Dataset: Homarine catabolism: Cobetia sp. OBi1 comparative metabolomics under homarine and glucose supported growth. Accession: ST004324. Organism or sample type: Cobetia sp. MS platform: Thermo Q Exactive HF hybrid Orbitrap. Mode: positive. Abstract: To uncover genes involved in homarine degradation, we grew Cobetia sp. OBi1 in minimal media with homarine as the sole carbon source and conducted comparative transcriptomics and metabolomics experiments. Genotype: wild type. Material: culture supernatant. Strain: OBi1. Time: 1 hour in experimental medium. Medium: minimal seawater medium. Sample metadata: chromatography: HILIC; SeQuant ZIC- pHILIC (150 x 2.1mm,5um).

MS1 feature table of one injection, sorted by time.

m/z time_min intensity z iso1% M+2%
97.051 14.87 3.0e4 - - -
70.041 14.87 2.1e4 - - -
135.067 14.87 2.1e4 - - -
106.066 14.87 1.8e4 - - -
192.175 14.87 1.8e4 - - -
96.056 14.88 6.9e4 - - -
120.056 14.88 5.0e4 - - -
85.052 14.88 3.8e4 - - -
86.097 14.88 3.1e4 - - -
148.112 14.88 2.1e4 - - -
113.046 14.88 2.0e4 - - -
144.081 14.88 1.9e4 - - -
220.170 14.90 1.7e4 - - -
70.066 14.91 1.2e5 - - -
84.081 14.93 1.7e4 - - -
86.061 14.95 9.8e4 - - -
126.078 14.96 2.2e4 - - -
457.880 14.96 1.8e4 - - -
126.055 14.96 1.7e4 - - -
118.087 14.98 1.4e5 - - -
85.040 15.01 1.7e4 - - -
144.102 15.01 1.7e4 - - -
97.077 15.06 1.1e5 - - -
124.076 15.06 1.8e4 - - -
194.006 15.06 1.6e4 - - -
86.061 15.07 9.6e4 - - -
105.045 15.07 3.6e4 - - -
140.986 15.07 1.8e4 - - -
300.977 15.09 1.6e4 - - -
71.050 15.10 1.7e4 - - -
106.087 15.12 9.7e4 - - -
400.888 15.12 6.6e4 - - -
119.082 15.15 4.1e4 - - -
123.081 15.15 2.0e4 - - -
422.869 15.15 1.8e4 - - -
244.933 15.18 2.7e4 - - -
398.041 15.18 1.6e4 - - -
111.092 15.22 1.0e5 - - -
140.144 15.22 1.9e4 - - -
375.117 15.22 1.9e4 - - -
